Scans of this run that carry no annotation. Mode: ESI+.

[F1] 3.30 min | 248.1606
strong (>30%): 155.1222 225.0941
medium (5-30%): 84.0861 91.0588 103.0590 107.0531 112.1165 113.0756 119.0536 120.0604 129.1431 131.0538 178.0806 179.0888 182.0747 197.0976 207.0841 210.0691 226.0978 238.0417
weak (<5%): 104.0677 110.1002 156.1235 163.0424 197.1324 211.0775 212.1787 229.2043

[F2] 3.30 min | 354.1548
strong (>30%): 130.0694 134.0649 150.0586 152.0748 163.0895 225.0899 281.1291
medium (5-30%): 84.0865 110.0753 124.0800 136.0803 146.0636 151.0643 153.0764 154.0900 159.0966 159.1172 161.0770 181.1011 207.0789 249.1049 263.1211 267.1168 275.1198 279.1142 280.1221 292.1463 293.1309

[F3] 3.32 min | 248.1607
strong (>30%): 155.1220 225.0945
medium (5-30%): 84.0862 91.0596 103.0585 107.0535 112.1169 113.0757 119.0533 120.0612 131.0540 179.0879 182.0759 197.1001 207.0850 210.0712 211.0772 226.0975
weak (<5%): 104.0662 129.1428 153.1057 154.0820 156.1249 163.0433 178.0824 181.0683 212.1802 229.2075

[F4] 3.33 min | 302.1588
strong (>30%): 159.0960
medium (5-30%): 84.0864 110.0758 114.0578 116.0759 120.0859 123.1236 130.0699 130.0901 132.0848 142.0698 143.1227 144.0843 144.1406 145.0529 146.0649 160.0995 161.0653 164.0759 170.0631 202.1099 216.1259 231.1228 240.1037
weak (<5%): 70.0721 161.0948 257.1272 283.1087

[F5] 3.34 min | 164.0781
strong (>30%): 91.0592 94.0701 104.0540 118.0692 122.0645 146.0647 164.0751
medium (5-30%): 89.0438 93.0631 105.0500 116.0540 117.0603 119.0544 128.0527 134.0645 136.0803 144.0486 145.0517 162.0589
weak (<5%): 77.0434 84.9645 95.0528 103.0278 103.0595 117.0352 123.0690 129.0543 135.0708

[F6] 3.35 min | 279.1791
strong (>30%): 86.1013 120.0856 191.0741
medium (5-30%): 91.0556 103.0581 107.0546 107.0897 110.0764 121.0873 130.0912 136.0801 163.0773 164.0748 166.0887 205.0826 228.0647 252.0494 253.9645
weak (<5%): 69.0746 84.0855 95.0654 121.0710 123.0969 131.0539 146.0574 149.0673 183.0892 256.0557

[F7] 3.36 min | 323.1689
strong (>30%): 124.0801
medium (5-30%): 96.0858 120.0846 125.0822 136.0795 137.0650 138.0943 164.0755 182.0854 246.1155 260.1336
weak (<5%): 79.0618 84.0858 86.1004 110.0751 129.1090 130.0704 146.0640 150.0594 162.0578 164.1115 165.0580 177.0645 189.1043 194.0889 200.1000 214.1249 287.0178

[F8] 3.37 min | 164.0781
strong (>30%): 91.0587 94.0704 104.0545 118.0693 122.0642 146.0636
medium (5-30%): 77.0449 89.0439 93.0621 103.0282 105.0494 107.0524 116.0541 117.0611 119.0535 128.0541 133.0559 134.0651 136.0780 144.0497 162.0591
weak (<5%): 92.0604 110.0626 120.0567 121.0575 123.0674 135.0721 147.0487

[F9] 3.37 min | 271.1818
strong (>30%): 107.0539 112.1165 150.0722 155.1219 191.0745
medium (5-30%): 84.0857 108.0581 113.0762 121.0692 129.1420 135.0485 148.0554 151.0772 163.0792 165.0942 197.1340 206.1206
weak (<5%): 103.0595 113.1201 119.0531 133.0682 134.0751 147.0472 192.0757 209.0432 211.0368 212.1801 229.2067

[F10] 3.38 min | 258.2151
strong (>30%): 222.1886 240.1990
medium (5-30%): 223.1917 241.2018
weak (<5%): 70.0708 81.0752 95.0901

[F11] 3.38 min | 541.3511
strong (>30%): 191.0739 377.2570
medium (5-30%): 112.1165 129.1428 151.0789 192.0779 248.1324 277.1938 303.1726 319.2045 360.2314 362.2456 378.2601 393.2886 524.3137
weak (<5%): 86.1030 155.1206 163.0800 206.1194 241.0405 247.1481 249.1360 320.2064 351.2768 363.2492 375.2776 395.4850 467.2562

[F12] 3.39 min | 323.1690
strong (>30%): 124.0802 136.0803 287.0172
medium (5-30%): 86.0993 91.0606 107.0526 109.0743 120.0844 122.0654 125.0801 133.1047 137.0641 138.0957 147.1185 149.0681 150.0590 164.0748 166.0923 175.1297 177.0695 217.1046 223.0332 241.0416 262.1596 269.0117 288.0224 289.0207 305.0320

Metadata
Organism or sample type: Mus musculus
Acquired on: impact
Infection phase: post
Latitude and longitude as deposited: 32.84 N, 117.26 W
Method: LC-MS C18 positive ESI, maXis Impact
Health: Chagas disease (infected)
Material: feces
Extract: 50% methanol
Treatment: Trypanosoma cruzi infection (CL+Luc)
Time: day 24 post-infection
